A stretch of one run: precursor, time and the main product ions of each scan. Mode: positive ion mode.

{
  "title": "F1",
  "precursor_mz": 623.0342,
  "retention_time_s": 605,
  "mz_values": [158.963, 169.004, 188.007, 243.935, 246.917, 247.933, 267.945, 269.939, 289.947, 291.939, 329.965, 331.955, 351.960, 352.943, 353.958, 393.968, 414.980, 415.976, 455.992, 457.984, 475.994, 477.981, 478.985, 540.004, 541.008, 558.016, 621.532, 623.032],
  "intensity_values": [7, 5, 7, 9, 7, 6, 5, 7, 10, 6, 5, 21, 8, 9, 7, 34, 6, 18, 32, 8, 24, 54, 7, 100, 10, 32, 7, 91]
}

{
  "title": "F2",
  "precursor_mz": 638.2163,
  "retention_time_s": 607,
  "mz_values": [117.051, 133.099, 176.064, 233.131, 243.123, 268.116, 284.128, 307.152, 310.309, 311.196, 312.293, 327.082, 327.232, 337.285, 369.799, 403.038, 405.075, 457.305, 571.037, 635.537, 635.583, 636.554],
  "intensity_values": [69, 51, 48, 63, 66, 66, 53, 61, 100, 62, 44, 44, 69, 84, 60, 67, 70, 44, 44, 55, 45, 98]
}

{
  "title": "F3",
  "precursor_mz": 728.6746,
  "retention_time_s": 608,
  "mz_values": [139.074, 151.095, 164.932, 176.066, 210.059, 263.128, 268.288, 283.196, 283.274, 303.935, 305.260, 309.212, 309.281, 310.286, 311.280, 312.297, 519.033, 534.451, 559.512, 561.434, 589.468, 591.485, 648.528, 662.544, 685.438, 724.556, 724.627, 725.600],
  "intensity_values": [11, 11, 14, 12, 11, 13, 10, 11, 71, 14, 14, 13, 100, 37, 12, 17, 12, 11, 11, 16, 12, 11, 12, 10, 15, 10, 11, 12]
}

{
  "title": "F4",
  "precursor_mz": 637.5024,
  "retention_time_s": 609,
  "mz_values": [163.103, 176.078, 182.895, 191.165, 195.107, 215.173, 225.149, 258.894, 266.292, 279.986, 339.280, 374.043, 444.740, 449.439, 489.264, 557.995, 569.044, 590.531, 635.377, 635.553, 637.501],
  "intensity_values": [3, 4, 4, 3, 3, 3, 4, 4, 3, 3, 3, 3, 3, 3, 4, 3, 4, 3, 3, 14, 100]
}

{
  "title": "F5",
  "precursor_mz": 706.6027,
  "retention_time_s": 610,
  "mz_values": [283.265, 703.585, 704.585, 706.604],
  "intensity_values": [1, 22, 17, 100]
}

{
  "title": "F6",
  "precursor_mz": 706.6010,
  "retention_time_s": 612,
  "mz_values": [703.584, 704.586, 706.602],
  "intensity_values": [56, 42, 100]
}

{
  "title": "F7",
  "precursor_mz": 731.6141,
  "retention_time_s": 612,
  "mz_values": [125.130, 135.000, 164.924, 167.098, 226.952, 233.115, 243.942, 283.266, 284.262, 309.271, 310.281, 311.295, 312.297, 327.074, 337.143, 455.353, 461.273, 558.229, 587.479, 631.520, 665.554, 666.538, 677.565, 685.459, 728.583, 729.586, 730.049, 731.611],
  "intensity_values": [1, 1, 1, 1, 1, 1, 1, 1, 1, 4, 3, 2, 1, 1, 1, 1, 1, 1, 1, 1, 1, 1, 3, 1, 2, 1, 1, 100]
}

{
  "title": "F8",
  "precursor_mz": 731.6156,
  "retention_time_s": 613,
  "mz_values": [99.042, 125.130, 141.968, 164.920, 187.047, 195.094, 198.871, 249.901, 255.156, 267.055, 281.241, 283.260, 307.256, 309.274, 310.277, 328.109, 372.244, 449.358, 471.116, 561.005, 589.483, 599.521, 605.536, 664.546, 677.566, 728.578, 729.564, 731.616],
  "intensity_values": [1, 1, 1, 2, 1, 1, 1, 1, 1, 1, 1, 1, 1, 3, 1, 1, 1, 2, 1, 1, 1, 1, 1, 3, 3, 3, 1, 100]
}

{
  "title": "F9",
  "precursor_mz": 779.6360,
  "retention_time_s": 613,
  "mz_values": [122.095, 162.049, 167.057, 184.892, 197.073, 226.947, 289.105, 289.140, 295.262, 310.281, 350.199, 553.423, 574.804, 581.362, 615.358, 642.890, 647.481, 671.464, 705.828, 710.576, 711.507, 775.655, 776.519, 776.633, 777.597, 777.645, 779.629],
  "intensity_values": [2, 2, 2, 3, 2, 2, 3, 3, 2, 3, 2, 2, 3, 3, 2, 2, 2, 3, 2, 2, 2, 4, 2, 13, 2, 5, 100]
}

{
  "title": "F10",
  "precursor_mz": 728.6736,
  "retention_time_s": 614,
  "mz_values": [152.045, 173.025, 254.978, 309.278, 310.279, 311.280, 311.299, 662.509, 685.438, 686.450, 687.447, 725.644],
  "intensity_values": [4, 4, 4, 100, 29, 5, 9, 4, 28, 7, 5, 4]
}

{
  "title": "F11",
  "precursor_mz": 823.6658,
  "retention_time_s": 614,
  "mz_values": [186.996, 189.041, 204.916, 216.924, 253.869, 263.205, 265.264, 318.184, 336.267, 398.063, 419.000, 483.384, 492.032, 569.399, 571.004, 618.532, 621.357, 639.255, 647.271, 678.569, 685.437, 819.617, 819.672, 820.617, 820.636, 821.600, 821.671, 823.675],
  "intensity_values": [3, 3, 4, 7, 4, 4, 3, 4, 4, 4, 4, 3, 3, 4, 3, 5, 4, 4, 3, 4, 5, 6, 5, 5, 7, 4, 5, 100]
}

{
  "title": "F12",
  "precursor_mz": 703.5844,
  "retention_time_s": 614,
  "mz_values": [136.066, 161.997, 176.068, 200.139, 203.075, 223.085, 238.166, 283.266, 285.280, 286.023, 299.019, 301.091, 309.282, 310.288, 311.299, 316.138, 423.319, 439.198, 495.277, 497.304, 551.330, 575.450, 587.499, 607.398, 633.516, 663.461, 701.476, 703.594],
  "intensity_values": [1, 1, 1, 1, 1, 1, 1, 6, 1, 1, 1, 1, 8, 3, 3, 1, 1, 1, 3, 1, 1, 1, 1, 2, 1, 2, 1, 100]
}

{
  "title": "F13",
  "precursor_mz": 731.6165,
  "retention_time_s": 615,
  "mz_values": [99.042, 167.058, 195.003, 206.983, 241.223, 256.235, 269.255, 283.266, 284.261, 309.279, 310.286, 313.276, 424.337, 445.404, 463.257, 481.351, 502.372, 528.435, 584.979, 686.441, 687.447, 688.471, 727.576, 728.463, 728.576, 728.659, 729.594, 731.616],
  "intensity_values": [1, 1, 1, 1, 1, 1, 1, 3, 1, 4, 2, 1, 1, 1, 1, 1, 1, 1, 1, 1, 4, 1, 2, 1, 4, 1, 3, 100]
}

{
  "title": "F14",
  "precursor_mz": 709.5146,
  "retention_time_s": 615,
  "mz_values": [439.203, 440.208, 495.266, 496.268, 497.273, 551.328, 552.331, 553.330, 607.389, 608.394, 609.399, 663.451, 664.458, 665.460, 705.598, 706.602, 707.608],
  "intensity_values": [20, 6, 97, 29, 5, 100, 36, 6, 71, 35, 7, 43, 19, 6, 7, 20, 5]
}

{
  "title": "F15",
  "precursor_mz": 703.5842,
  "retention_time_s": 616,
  "mz_values": [95.088, 222.985, 247.010, 269.092, 283.264, 284.262, 298.258, 306.337, 309.278, 310.283, 311.300, 312.290, 327.092, 353.095, 373.117, 411.053, 419.373, 439.198, 495.265, 496.273, 551.329, 607.392, 633.499, 663.451, 699.414, 699.575, 701.485, 703.584],
  "intensity_values": [1, 1, 1, 1, 4, 3, 1, 1, 8, 2, 1, 1, 1, 1, 1, 1, 1, 4, 13, 1, 12, 14, 2, 4, 1, 1, 1, 100]
}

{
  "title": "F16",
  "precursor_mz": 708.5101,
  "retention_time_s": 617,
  "mz_values": [439.203, 440.204, 495.265, 496.269, 497.270, 551.328, 552.332, 553.335, 607.391, 608.393, 609.398, 663.453, 664.454, 705.597, 706.604],
  "intensity_values": [19, 5, 100, 28, 6, 93, 32, 6, 65, 26, 6, 32, 17, 22, 13]
}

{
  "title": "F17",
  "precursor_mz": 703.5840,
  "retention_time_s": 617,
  "mz_values": [142.939, 190.970, 222.142, 226.951, 248.067, 270.029, 283.262, 284.265, 309.279, 310.286, 311.288, 336.209, 393.191, 395.275, 405.946, 432.986, 439.199, 470.327, 495.265, 533.447, 551.329, 607.390, 608.400, 633.525, 663.453, 701.484, 701.575, 703.583],
  "intensity_values": [1, 1, 1, 1, 1, 1, 3, 1, 5, 2, 1, 1, 1, 1, 1, 1, 1, 1, 5, 1, 6, 4, 1, 1, 2, 1, 1, 100]
}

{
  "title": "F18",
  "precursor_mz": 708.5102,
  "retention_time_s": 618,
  "mz_values": [439.206, 440.207, 495.264, 496.267, 497.272, 551.328, 552.328, 553.324, 607.390, 608.390, 663.454, 664.458, 704.587, 705.599, 706.602],
  "intensity_values": [17, 5, 100, 29, 5, 76, 29, 6, 56, 22, 18, 8, 7, 98, 61]
}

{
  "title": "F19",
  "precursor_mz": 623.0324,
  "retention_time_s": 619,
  "mz_values": [125.994, 165.090, 243.942, 247.934, 268.990, 269.926, 270.943, 287.942, 291.975, 325.287, 331.948, 334.929, 351.962, 353.960, 371.983, 393.970, 413.974, 415.971, 455.978, 457.981, 476.007, 476.991, 477.992, 540.010, 540.994, 558.018, 621.493, 623.032],
  "intensity_values": [12, 21, 8, 8, 7, 8, 11, 7, 9, 8, 19, 7, 9, 9, 7, 27, 26, 45, 16, 7, 19, 8, 42, 100, 9, 49, 9, 93]
}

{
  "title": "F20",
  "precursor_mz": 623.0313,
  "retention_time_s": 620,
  "mz_values": [125.987, 134.985, 158.968, 165.090, 198.090, 245.938, 250.986, 269.936, 287.944, 289.939, 290.925, 331.952, 351.957, 352.956, 353.959, 371.961, 393.974, 413.969, 415.969, 455.985, 458.973, 475.995, 477.988, 540.007, 541.013, 558.019, 559.024, 623.033],
  "intensity_values": [10, 8, 12, 11, 9, 15, 8, 10, 15, 9, 9, 18, 16, 8, 9, 9, 40, 15, 24, 25, 12, 21, 37, 100, 13, 27, 11, 87]
}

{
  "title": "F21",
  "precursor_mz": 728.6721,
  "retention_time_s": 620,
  "mz_values": [167.055, 183.136, 191.025, 191.185, 194.998, 195.126, 263.017, 265.197, 277.134, 283.264, 284.262, 307.271, 309.100, 309.276, 310.282, 311.295, 339.340, 354.974, 575.490, 587.512, 659.515, 668.305, 682.560, 685.432, 686.452, 687.446],
  "intensity_values": [5, 6, 5, 5, 4, 6, 4, 4, 6, 5, 5, 6, 5, 100, 22, 10, 4, 5, 4, 8, 5, 6, 5, 18, 5, 7]
}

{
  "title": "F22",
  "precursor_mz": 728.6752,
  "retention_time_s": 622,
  "mz_values": [95.081, 110.032, 129.985, 164.924, 236.103, 281.102, 309.278, 310.279, 311.301, 319.044, 322.247, 324.276, 328.033, 337.315, 377.070, 396.221, 403.850, 410.253, 417.216, 468.219, 561.316, 563.480, 631.532, 663.559, 685.434, 686.434, 708.147, 725.609],
  "intensity_values": [6, 7, 5, 7, 5, 7, 100, 21, 8, 5, 8, 6, 6, 5, 5, 5, 5, 5, 5, 5, 5, 7, 5, 6, 20, 24, 7, 6]
}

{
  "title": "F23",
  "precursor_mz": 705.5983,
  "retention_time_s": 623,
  "mz_values": [495.271, 551.333, 703.586, 705.603],
  "intensity_values": [7, 5, 91, 100]
}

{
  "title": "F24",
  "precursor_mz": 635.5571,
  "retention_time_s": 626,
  "mz_values": [138.126, 160.124, 176.070, 180.103, 191.094, 196.063, 204.912, 217.053, 225.881, 228.923, 246.098, 271.099, 284.262, 295.087, 295.232, 299.318, 310.306, 326.937, 339.221, 366.206, 379.005, 379.280, 425.394, 474.353, 619.017, 633.397, 633.528, 635.557],
  "intensity_values": [1, 1, 1, 1, 1, 1, 1, 1, 1, 1, 1, 1, 2, 1, 1, 1, 1, 1, 1, 1, 1, 2, 1, 1, 1, 1, 3, 100]
}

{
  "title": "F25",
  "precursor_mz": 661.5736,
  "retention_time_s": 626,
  "mz_values": [128.107, 149.130, 159.038, 184.992, 186.990, 235.043, 283.255, 321.135, 323.185, 333.097, 379.253, 379.286, 387.221, 395.173, 399.122, 457.351, 474.351, 496.271, 509.471, 590.514, 591.495, 658.481, 659.460, 659.497, 659.572, 661.571],
  "intensity_values": [3, 4, 4, 4, 2, 3, 3, 3, 3, 3, 3, 4, 3, 3, 3, 3, 3, 5, 3, 4, 3, 3, 3, 3, 2, 100]
}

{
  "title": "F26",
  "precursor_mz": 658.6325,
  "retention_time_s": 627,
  "mz_values": [119.085, 136.064, 222.886, 265.249, 271.157, 283.263, 284.270, 309.279, 339.284, 353.960, 367.202, 371.242, 411.306, 432.248, 484.208, 489.822, 495.450, 509.453, 528.969, 541.412, 548.965, 559.419, 589.479, 590.484, 591.285, 599.472, 614.270, 655.508],
  "intensity_values": [9, 17, 7, 7, 10, 100, 10, 7, 10, 7, 7, 7, 7, 7, 8, 8, 7, 9, 7, 7, 10, 7, 50, 27, 7, 12, 7, 7]
}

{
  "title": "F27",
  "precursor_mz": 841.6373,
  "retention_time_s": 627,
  "mz_values": [148.053, 158.963, 176.065, 198.081, 246.935, 253.248, 255.241, 268.925, 283.262, 303.138, 310.288, 313.287, 353.059, 429.363, 481.280, 514.984, 563.395, 602.389, 607.477, 655.002, 693.020, 711.432, 753.682, 783.611, 837.679, 838.683, 839.680, 841.634],
  "intensity_values": [6, 6, 5, 8, 6, 5, 8, 5, 17, 7, 6, 5, 6, 6, 6, 6, 5, 6, 5, 6, 5, 6, 5, 5, 51, 37, 20, 100]
}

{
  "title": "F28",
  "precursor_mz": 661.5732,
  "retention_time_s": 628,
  "mz_values": [129.026, 149.133, 168.042, 181.026, 186.989, 188.020, 190.091, 222.978, 257.243, 267.112, 283.264, 284.271, 285.270, 298.988, 321.237, 342.313, 369.193, 439.209, 456.985, 479.320, 481.267, 586.523, 590.487, 595.387, 595.479, 657.488, 659.517, 661.577],
  "intensity_values": [1, 1, 1, 1, 1, 1, 1, 1, 1, 1, 4, 1, 1, 1, 1, 1, 1, 1, 1, 1, 1, 1, 1, 1, 1, 1, 2, 100]
}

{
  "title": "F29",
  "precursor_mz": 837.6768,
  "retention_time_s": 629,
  "mz_values": [158.967, 176.068, 207.138, 219.172, 225.015, 253.972, 256.232, 265.253, 281.169, 299.060, 302.052, 309.293, 311.204, 311.294, 312.298, 319.182, 355.069, 357.070, 357.179, 357.274, 391.186, 417.049, 482.362, 497.022, 808.121, 835.602, 835.656, 837.678],
  "intensity_values": [7, 5, 4, 4, 3, 4, 5, 4, 5, 4, 3, 5, 5, 9, 6, 4, 4, 6, 4, 4, 4, 5, 4, 4, 4, 7, 8, 100]
}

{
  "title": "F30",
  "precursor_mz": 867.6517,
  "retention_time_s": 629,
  "mz_values": [140.070, 164.923, 171.098, 198.963, 199.167, 210.046, 218.918, 226.963, 241.099, 244.118, 255.231, 275.160, 277.105, 281.246, 283.265, 303.232, 309.275, 311.290, 323.252, 325.214, 448.389, 550.909, 601.315, 615.498, 758.488, 864.623, 867.650],
  "intensity_values": [3, 4, 3, 3, 3, 3, 4, 5, 4, 3, 5, 3, 3, 4, 4, 3, 5, 4, 3, 3, 4, 3, 4, 3, 3, 3, 100]
}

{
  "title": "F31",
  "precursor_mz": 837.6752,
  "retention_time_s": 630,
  "mz_values": [158.965, 204.017, 205.035, 227.046, 241.092, 270.227, 271.140, 284.137, 287.156, 305.179, 331.121, 343.980, 355.059, 360.019, 364.987, 416.045, 564.962, 581.395, 589.479, 601.262, 603.376, 753.433, 835.637, 837.677],
  "intensity_values": [4, 5, 3, 4, 4, 3, 3, 4, 4, 3, 4, 4, 3, 3, 3, 4, 3, 3, 3, 3, 3, 3, 11, 100]
}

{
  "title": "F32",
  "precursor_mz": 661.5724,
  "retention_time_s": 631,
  "mz_values": [283.261, 284.269, 379.275, 659.518, 659.574, 661.572],
  "intensity_values": [1, 1, 1, 1, 1, 100]
}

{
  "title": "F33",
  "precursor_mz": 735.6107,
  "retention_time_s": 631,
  "mz_values": [142.938, 153.126, 158.966, 186.992, 221.114, 221.154, 227.923, 266.977, 300.071, 307.110, 308.963, 312.297, 403.029, 430.153, 437.331, 455.327, 589.281, 591.470, 613.115, 729.197, 731.618, 732.614, 733.604, 735.611],
  "intensity_values": [5, 2, 2, 2, 2, 2, 2, 2, 2, 3, 2, 2, 2, 1, 2, 2, 2, 2, 2, 1, 16, 29, 10, 100]
}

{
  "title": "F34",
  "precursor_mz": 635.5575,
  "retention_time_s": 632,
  "mz_values": [283.266, 284.267, 633.538, 635.556],
  "intensity_values": [1, 1, 12, 100]
}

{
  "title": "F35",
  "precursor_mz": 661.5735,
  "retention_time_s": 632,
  "mz_values": [283.261, 284.264, 379.273, 495.266, 659.565, 661.573],
  "intensity_values": [1, 1, 1, 1, 1, 100]
}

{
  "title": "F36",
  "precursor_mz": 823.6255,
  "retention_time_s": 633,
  "mz_values": [172.002, 176.028, 181.000, 229.115, 233.084, 255.229, 256.234, 279.049, 281.249, 283.263, 299.060, 303.241, 309.274, 310.290, 311.298, 329.295, 338.265, 437.195, 497.278, 567.372, 607.008, 633.575, 659.548, 689.508, 785.015, 819.575, 821.676, 823.625],
  "intensity_values": [2, 1, 2, 1, 1, 2, 2, 2, 3, 1, 1, 1, 8, 3, 2, 2, 1, 1, 1, 1, 1, 1, 1, 1, 1, 2, 3, 100]
}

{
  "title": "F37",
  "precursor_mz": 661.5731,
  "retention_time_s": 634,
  "mz_values": [283.261, 661.573],
  "intensity_values": [1, 100]
}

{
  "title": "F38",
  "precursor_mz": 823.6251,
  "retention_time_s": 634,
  "mz_values": [150.073, 218.916, 225.070, 255.231, 279.091, 282.252, 308.818, 309.269, 309.293, 310.278, 312.288, 313.299, 324.253, 420.101, 455.551, 481.326, 562.370, 592.432, 621.476, 633.532, 634.001, 638.985, 812.592, 821.337, 823.627],
  "intensity_values": [2, 2, 2, 4, 2, 2, 2, 3, 2, 2, 2, 2, 2, 2, 2, 2, 2, 2, 2, 2, 2, 2, 2, 2, 100]
}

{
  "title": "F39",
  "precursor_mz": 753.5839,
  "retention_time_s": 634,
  "mz_values": [129.981, 142.936, 192.137, 201.012, 227.196, 228.197, 247.176, 255.230, 256.241, 269.252, 283.260, 284.266, 284.817, 289.153, 324.039, 359.227, 379.954, 479.336, 479.852, 481.289, 583.345, 588.519, 615.484, 648.971, 750.624, 751.565, 751.619, 753.585],
  "intensity_values": [1, 1, 1, 1, 1, 1, 1, 2, 1, 2, 1, 1, 1, 1, 1, 1, 1, 1, 1, 1, 1, 1, 1, 1, 1, 1, 1, 100]
}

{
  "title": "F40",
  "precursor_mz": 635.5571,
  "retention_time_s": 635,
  "mz_values": [633.542, 635.557],
  "intensity_values": [27, 100]
}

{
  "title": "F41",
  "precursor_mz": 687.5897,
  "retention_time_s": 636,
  "mz_values": [107.084, 125.124, 127.075, 163.111, 173.984, 176.066, 188.099, 211.093, 238.039, 246.993, 256.999, 283.275, 305.116, 309.282, 310.285, 311.295, 312.058, 313.276, 358.176, 365.166, 371.178, 549.347, 606.432, 616.504, 685.440, 685.557, 685.588, 687.590],
  "intensity_values": [1, 1, 1, 1, 1, 1, 1, 1, 1, 1, 1, 1, 1, 2, 1, 5, 1, 1, 1, 1, 1, 1, 1, 1, 3, 1, 1, 100]
}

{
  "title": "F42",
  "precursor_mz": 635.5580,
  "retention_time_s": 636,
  "mz_values": [284.259, 633.544, 635.557],
  "intensity_values": [2, 46, 100]
}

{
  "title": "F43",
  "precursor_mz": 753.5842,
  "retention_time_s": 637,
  "mz_values": [161.134, 162.009, 181.089, 188.000, 198.967, 219.159, 242.836, 250.007, 277.100, 309.285, 313.193, 323.770, 353.242, 378.337, 382.247, 439.339, 483.005, 512.927, 587.008, 615.501, 690.646, 707.945, 749.651, 750.627, 751.588, 751.619, 753.584],
  "intensity_values": [6, 5, 5, 4, 5, 6, 4, 4, 5, 6, 4, 4, 6, 4, 4, 4, 4, 5, 5, 9, 6, 4, 4, 7, 5, 8, 100]
}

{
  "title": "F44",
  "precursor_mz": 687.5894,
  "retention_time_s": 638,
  "mz_values": [176.069, 236.989, 250.981, 271.968, 281.140, 283.261, 285.266, 290.257, 309.276, 310.282, 311.294, 312.299, 326.945, 339.325, 422.921, 444.713, 561.439, 616.507, 660.124, 685.422, 685.467, 687.589],
  "intensity_values": [1, 1, 1, 1, 1, 2, 1, 1, 2, 2, 6, 1, 1, 1, 1, 1, 1, 2, 1, 1, 1, 100]
}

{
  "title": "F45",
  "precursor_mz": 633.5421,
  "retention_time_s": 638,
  "mz_values": [109.100, 123.042, 156.981, 190.899, 206.037, 220.141, 250.176, 283.269, 284.261, 417.226, 430.972, 457.232, 470.324, 483.163, 523.485, 579.502, 631.516, 633.544],
  "intensity_values": [4, 4, 3, 4, 4, 4, 4, 6, 7, 4, 4, 4, 4, 4, 4, 5, 5, 100]
}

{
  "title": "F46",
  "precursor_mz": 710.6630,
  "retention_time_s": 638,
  "mz_values": [107.967, 128.145, 148.126, 176.066, 263.248, 276.000, 303.238, 309.276, 310.283, 327.217, 385.203, 386.127, 425.326, 439.196, 440.934, 452.274, 495.266, 513.407, 530.943, 551.330, 552.349, 607.394, 608.393, 641.511, 642.517, 643.524, 663.453, 707.620],
  "intensity_values": [9, 8, 11, 8, 8, 9, 8, 23, 8, 8, 8, 13, 9, 11, 9, 11, 24, 8, 8, 40, 10, 29, 9, 100, 50, 10, 14, 19]
}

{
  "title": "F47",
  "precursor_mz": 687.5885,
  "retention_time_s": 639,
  "mz_values": [132.985, 161.130, 176.068, 189.169, 205.180, 227.846, 239.138, 295.972, 309.280, 310.280, 311.293, 386.196, 419.273, 480.312, 510.421, 571.465, 587.032, 633.541, 684.056, 685.452, 687.589],
  "intensity_values": [1, 1, 1, 1, 1, 1, 1, 1, 2, 1, 4, 1, 1, 1, 1, 1, 1, 1, 1, 2, 100]
}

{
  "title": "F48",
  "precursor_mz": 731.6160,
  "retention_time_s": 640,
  "mz_values": [143.109, 145.099, 171.099, 196.912, 200.121, 255.233, 256.908, 259.091, 283.267, 284.268, 308.268, 309.279, 310.270, 311.292, 312.288, 319.196, 319.227, 336.985, 388.839, 427.067, 443.174, 476.983, 477.319, 583.386, 595.466, 731.614],
  "intensity_values": [6, 5, 5, 5, 6, 9, 6, 6, 11, 7, 5, 8, 6, 22, 5, 6, 7, 6, 5, 5, 7, 5, 8, 5, 6, 100]
}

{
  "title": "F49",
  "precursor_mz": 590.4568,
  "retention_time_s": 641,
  "mz_values": [167.055, 176.145, 190.904, 219.101, 246.165, 288.917, 294.313, 309.078, 310.315, 323.120, 338.170, 524.181, 587.459, 587.549, 588.418, 588.557, 590.453],
  "intensity_values": [3, 5, 4, 4, 4, 4, 3, 4, 6, 4, 16, 4, 5, 6, 10, 8, 100]
}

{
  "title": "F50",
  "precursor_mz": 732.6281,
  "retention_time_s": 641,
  "mz_values": [115.965, 160.032, 162.093, 162.996, 212.099, 226.947, 227.125, 228.125, 255.231, 281.244, 283.230, 283.260, 284.269, 287.164, 297.282, 309.277, 310.284, 363.187, 427.308, 469.419, 478.321, 578.523, 595.169, 596.952, 599.237, 716.993, 730.596, 732.628],
  "intensity_values": [16, 13, 14, 19, 20, 18, 12, 12, 57, 16, 12, 48, 21, 13, 17, 74, 47, 16, 12, 13, 17, 12, 16, 15, 12, 13, 17, 100]
}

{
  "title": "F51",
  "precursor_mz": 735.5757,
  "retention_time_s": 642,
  "mz_values": [142.934, 155.064, 175.133, 176.058, 226.960, 244.085, 251.118, 255.229, 281.248, 283.256, 297.276, 309.276, 311.294, 322.971, 331.116, 365.150, 415.141, 423.198, 461.251, 599.494, 603.475, 672.279, 688.317, 731.615, 732.615, 733.550, 733.610, 735.574],
  "intensity_values": [1, 2, 1, 2, 2, 1, 2, 1, 2, 2, 1, 4, 1, 1, 1, 1, 1, 1, 1, 1, 1, 1, 1, 2, 6, 2, 3, 100]
}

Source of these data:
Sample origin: Actinomycetes
Preparation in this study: Actinomycete culture extracts (ethyl acetate, DCM/MeOH and other fractions); UltiMate 3000 UPLC with Bruker Maxis Q-TOF, ESI.
Study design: Actinomycete strains were extracted with different solvents and profiled by LC-MS/MS to mine peptides and other novel compounds. The design compares extracts of several strains and extraction fractions.
Dataset: T ISH SEVEN STRAIN MODELLING
